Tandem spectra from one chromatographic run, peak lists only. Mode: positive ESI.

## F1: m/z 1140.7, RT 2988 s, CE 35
m/z,height
1010.8,37
1011.9,31
1053.8,43
1081.7,1000
1082.7,514
1083.7,228
1084.8,33
1121.7,376
1122.7,206
1123.7,99
1124.8,30

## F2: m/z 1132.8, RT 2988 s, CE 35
m/z,height
665.4,36
1043.6,64
1101.5,1000

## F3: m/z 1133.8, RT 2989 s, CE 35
m/z,height
1043.5,39
1101.5,1000
1102.5,469

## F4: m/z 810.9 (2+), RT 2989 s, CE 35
m/z,height
308.3,48
666.1,202
667.1,73
679.9,384
680.6,403
722.4,123
723.0,39
727.9,43
736.6,1000
737.5,192
787.9,61
788.6,83
793.7,77
994.6,55
995.6,37
1065.6,96
1066.7,70
1164.7,179
1165.6,133
1166.8,45
1221.6,75
1222.7,41

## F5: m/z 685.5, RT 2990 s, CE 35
m/z,height
243.0,32
317.4,128
571.5,99
572.6,291
573.5,1000
574.5,80

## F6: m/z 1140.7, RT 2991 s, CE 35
m/z,height
1010.6,41
1053.7,39
1081.7,1000
1082.7,584
1083.7,239
1084.7,36
1121.7,382
1122.7,184
1123.8,89

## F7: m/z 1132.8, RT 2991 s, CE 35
m/z,height
665.4,32
1043.6,41
1101.4,1000

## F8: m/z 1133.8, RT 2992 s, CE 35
m/z,height
1043.6,33
1101.5,1000
1102.5,470

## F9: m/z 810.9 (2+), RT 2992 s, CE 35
m/z,height
666.1,228
667.1,49
680.1,688
681.2,145
682.2,40
722.7,122
723.6,32
736.7,1000
737.6,207
780.2,32
788.2,116
789.0,72
792.9,33
793.6,53
994.5,57
1065.6,105
1066.6,32
1164.7,148
1165.6,133
1166.7,43
1221.7,78
1222.7,44

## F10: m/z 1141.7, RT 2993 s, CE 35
m/z,height
1010.6,48
1053.7,32
1081.7,1000
1082.7,692
1083.7,269
1084.7,79
1121.7,413
1122.7,211
1123.7,99
1124.8,40

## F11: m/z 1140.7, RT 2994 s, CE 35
m/z,height
1010.6,60
1053.8,36
1081.7,1000
1082.7,610
1083.7,226
1084.8,55
1121.7,380
1122.8,219
1123.7,121
1124.8,46

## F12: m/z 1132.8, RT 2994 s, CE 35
m/z,height
665.3,32
1043.4,35
1101.5,1000

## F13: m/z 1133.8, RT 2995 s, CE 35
m/z,height
665.4,37
1101.5,1000
1102.5,443

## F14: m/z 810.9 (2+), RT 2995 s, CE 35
m/z,height
665.9,147
666.7,87
680.0,615
681.0,82
722.5,107
723.3,74
727.8,53
728.4,68
736.6,1000
737.6,305
788.2,241
789.1,43
793.2,86
794.1,68
994.5,52
1065.5,83
1066.7,71
1164.6,209
1165.6,158
1166.6,41
1221.6,110
1222.6,62

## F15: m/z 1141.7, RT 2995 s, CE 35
m/z,height
1010.7,44
1053.7,36
1081.7,1000
1082.7,581
1083.7,265
1084.8,67
1111.7,30
1121.7,383
1122.7,278
1123.7,100

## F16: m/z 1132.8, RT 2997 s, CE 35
m/z,height
1043.5,38
1101.5,1000

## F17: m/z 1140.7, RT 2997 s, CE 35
m/z,height
1010.6,68
1053.7,31
1081.7,1000
1082.7,606
1083.7,192
1084.8,62
1111.8,43
1121.7,395
1122.8,241
1123.7,84

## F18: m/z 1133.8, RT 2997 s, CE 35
m/z,height
665.3,31
1101.5,1000
1102.6,425

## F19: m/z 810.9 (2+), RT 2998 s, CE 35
m/z,height
538.5,40
666.1,132
667.1,65
679.9,396
680.6,375
681.5,63
722.7,189
727.6,44
728.2,110
736.7,1000
737.6,238
787.9,78
788.7,124
793.8,74
994.6,40
1065.5,108
1066.6,51
1164.7,232
1165.7,126
1221.7,104
1222.7,50
1223.7,37

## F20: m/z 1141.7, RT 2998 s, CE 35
m/z,height
1010.6,31
1011.7,35
1053.8,40
1054.8,36
1081.7,1000
1082.7,604
1083.7,202
1084.7,56
1121.7,355
1122.7,185
1123.8,82
1124.8,35

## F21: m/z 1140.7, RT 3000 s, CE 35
m/z,height
1010.7,34
1053.7,33
1081.7,1000
1082.7,441
1083.7,191
1084.8,53
1121.8,328
1122.7,207
1123.7,104

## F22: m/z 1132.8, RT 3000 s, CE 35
m/z,height
1043.5,53
1083.8,38
1101.5,1000
1102.4,38

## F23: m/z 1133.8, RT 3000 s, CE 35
m/z,height
1101.5,1000
1102.5,436

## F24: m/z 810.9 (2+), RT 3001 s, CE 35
m/z,height
666.2,195
680.1,501
681.0,140
722.7,116
723.6,37
736.7,1000
737.6,203
788.3,154
789.2,53
793.1,48
794.2,36
994.8,38
1065.5,93
1066.6,56
1068.0,30
1164.6,184
1165.7,128
1166.7,65
1221.7,64
1222.7,69

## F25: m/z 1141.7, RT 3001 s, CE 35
m/z,height
1010.6,35
1053.7,42
1081.7,1000
1082.7,601
1083.7,269
1084.7,72
1121.7,404
1122.7,227
1123.6,111

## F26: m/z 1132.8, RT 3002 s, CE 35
m/z,height
1043.5,40
1100.9,42
1101.5,1000

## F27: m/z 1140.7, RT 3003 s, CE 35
m/z,height
1010.6,31
1081.7,1000
1082.8,516
1083.7,234
1084.7,51
1111.7,32
1121.7,361
1122.6,249
1123.7,92

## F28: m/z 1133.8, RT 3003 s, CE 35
m/z,height
1043.5,30
1101.5,1000
1102.6,511

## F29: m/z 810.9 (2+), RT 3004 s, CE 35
m/z,height
308.4,50
666.2,205
667.1,64
680.2,562
681.0,91
681.6,43
722.8,133
727.7,40
736.7,1000
737.5,198
788.2,153
789.0,55
793.3,110
794.2,39
994.5,52
1065.6,52
1066.5,62
1136.6,34
1164.6,207
1165.6,82
1221.8,84
1222.8,47

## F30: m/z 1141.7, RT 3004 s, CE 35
m/z,height
1010.6,46
1081.7,1000
1082.7,657
1083.7,229
1084.8,58
1111.7,43
1121.7,402
1122.8,234
1123.7,106
1124.8,41

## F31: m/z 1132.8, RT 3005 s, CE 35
m/z,height
1043.5,47
1101.5,1000

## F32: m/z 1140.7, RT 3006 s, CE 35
m/z,height
1010.6,38
1053.6,45
1081.7,1000
1082.7,569
1083.7,238
1084.7,54
1111.7,35
1121.7,416
1122.7,250
1123.7,90
1124.7,40

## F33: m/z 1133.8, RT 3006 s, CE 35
m/z,height
1101.5,1000
1102.5,440

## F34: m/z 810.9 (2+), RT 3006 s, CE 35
m/z,height
308.3,44
666.1,208
667.2,43
679.9,438
680.6,269
681.4,46
722.8,114
727.7,43
728.7,43
736.7,1000
737.7,167
788.2,150
789.0,43
793.4,108
994.5,52
995.6,46
1065.8,97
1164.7,201
1165.6,135
1166.7,41
1221.6,71
1222.7,54

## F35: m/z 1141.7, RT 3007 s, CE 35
m/z,height
1010.7,39
1053.6,36
1081.6,1000
1082.7,598
1083.7,253
1084.7,76
1111.7,34
1121.8,348
1122.7,234
1123.8,89

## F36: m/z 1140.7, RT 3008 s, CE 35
m/z,height
1010.5,32
1053.7,31
1081.7,1000
1082.7,565
1083.7,172
1084.8,54
1121.8,410
1122.7,214
1123.8,95

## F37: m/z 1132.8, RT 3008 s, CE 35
m/z,height
665.3,37
1043.4,49
1101.5,1000

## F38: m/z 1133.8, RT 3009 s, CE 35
m/z,height
1044.3,39
1100.9,101
1101.5,1000
1102.6,490

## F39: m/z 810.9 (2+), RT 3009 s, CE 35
m/z,height
308.2,34
666.2,189
680.1,628
681.2,138
713.9,32
722.6,143
728.2,75
736.7,1000
737.7,151
788.1,165
789.1,62
793.1,65
794.0,35
994.5,63
1065.7,68
1164.6,233
1165.6,109
1166.7,47
1221.6,106
1222.8,76

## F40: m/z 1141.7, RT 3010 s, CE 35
m/z,height
1010.6,39
1011.6,48
1081.7,1000
1082.7,620
1083.8,265
1084.8,67
1111.6,33
1121.7,351
1122.7,249
1123.7,126

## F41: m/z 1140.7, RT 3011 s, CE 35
m/z,height
1010.6,42
1011.7,30
1081.6,1000
1082.7,627
1083.7,248
1084.8,54
1111.7,32
1121.7,394
1122.7,280
1123.8,99
1124.8,31

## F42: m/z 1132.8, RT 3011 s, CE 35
m/z,height
1043.5,35
1101.5,1000

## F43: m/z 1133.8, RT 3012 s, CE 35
m/z,height
1043.5,35
1101.5,1000
1102.6,473

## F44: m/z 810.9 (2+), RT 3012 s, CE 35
m/z,height
308.2,38
666.2,209
667.1,64
679.9,388
680.6,375
681.4,40
722.4,87
723.1,98
727.7,85
728.6,35
736.7,1000
737.6,280
788.1,161
793.2,57
794.0,63
994.6,50
1065.5,82
1066.6,54
1164.6,294
1165.7,99
1221.9,116
1222.8,76

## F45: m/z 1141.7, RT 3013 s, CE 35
m/z,height
1010.5,50
1081.7,1000
1082.7,590
1083.7,238
1084.7,56
1121.7,359
1122.7,255
1123.8,109

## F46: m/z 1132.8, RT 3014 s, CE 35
m/z,height
1043.5,39
1101.5,1000
1102.4,37

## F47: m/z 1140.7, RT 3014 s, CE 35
m/z,height
1010.8,36
1081.7,1000
1082.7,609
1083.7,237
1084.7,58
1111.7,31
1121.7,422
1122.7,274
1123.7,94

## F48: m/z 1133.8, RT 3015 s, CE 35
m/z,height
1101.5,1000
1102.6,452

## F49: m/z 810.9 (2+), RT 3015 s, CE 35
m/z,height
439.3,59
456.3,58
666.2,301
667.1,80
680.1,1000
681.1,144
722.7,396
723.6,75
727.6,65
736.4,904
737.2,841
788.2,276
789.1,66
792.8,71
793.6,120
994.5,88
1065.5,116
1066.6,64
1164.7,330
1165.6,147
1221.7,188
1222.8,95

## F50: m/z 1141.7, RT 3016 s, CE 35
m/z,height
1010.7,41
1081.7,1000
1082.7,626
1083.7,247
1084.6,86
1111.6,32
1121.7,383
1122.7,265
1123.7,109
1124.8,39

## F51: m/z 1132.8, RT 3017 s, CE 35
m/z,height
665.5,45
1101.5,1000
1102.6,36

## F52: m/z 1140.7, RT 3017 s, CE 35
m/z,height
1010.5,59
1081.7,1000
1082.7,558
1083.7,208
1084.7,70
1111.7,35
1121.8,430
1122.8,242
1123.8,91

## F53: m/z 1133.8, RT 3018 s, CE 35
m/z,height
1101.5,1000
1102.5,438

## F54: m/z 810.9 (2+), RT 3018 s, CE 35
m/z,height
666.1,233
666.9,67
679.8,517
680.5,484
681.2,140
722.7,218
727.6,73
736.4,1000
737.1,996
738.0,99
788.0,206
788.8,133
793.3,107
994.6,69
1065.5,179
1066.6,65
1164.6,305
1165.7,173
1166.8,62
1221.7,158
1222.7,73
1223.7,73

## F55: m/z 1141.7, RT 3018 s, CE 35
m/z,height
1010.6,46
1053.7,31
1081.7,1000
1082.7,659
1083.7,256
1084.7,68
1121.7,408
1122.8,263
1123.8,122
1124.8,34

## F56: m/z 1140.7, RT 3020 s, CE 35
m/z,height
1010.6,62
1081.7,1000
1082.7,488
1083.7,235
1084.7,70
1111.8,36
1121.7,375
1122.8,255
1123.8,86

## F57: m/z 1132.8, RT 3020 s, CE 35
m/z,height
1101.5,1000

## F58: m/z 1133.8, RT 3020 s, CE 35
m/z,height
1043.4,37
1101.5,1000
1102.5,475

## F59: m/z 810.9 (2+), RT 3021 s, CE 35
m/z,height
665.7,108
666.6,57
680.1,555
681.1,131
722.5,140
723.5,56
727.5,36
736.7,1000
737.5,210
787.9,80
788.6,103
793.0,65
793.8,79
994.6,50
1065.6,71
1164.6,187
1165.7,124
1166.9,42
1221.7,80
1222.8,53
1223.8,39

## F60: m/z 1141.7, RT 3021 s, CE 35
m/z,height
1010.6,46
1011.6,30
1053.7,32
1081.7,1000
1082.7,653
1083.7,265
1084.7,76
1121.7,353
1122.7,233
1123.7,118
1124.7,49

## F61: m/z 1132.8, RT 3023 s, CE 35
m/z,height
1043.4,40
1101.5,1000
1102.5,35

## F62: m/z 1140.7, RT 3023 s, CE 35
m/z,height
1053.8,32
1081.7,1000
1082.7,463
1083.8,220
1084.7,66
1121.7,335
1122.7,212
1123.8,110
1124.8,30

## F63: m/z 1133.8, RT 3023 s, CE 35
m/z,height
1043.5,38
1101.5,1000
1102.5,419

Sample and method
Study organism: Solanum melongena
Instrument: LTQ-FT (Thermo Fisher Scientific)
Sample: tissue: peel of fruit; cultivar: Senryounigou; organism: Solanum melongena
Dataset: Comparison of metabolites among eggplant fruit tissues
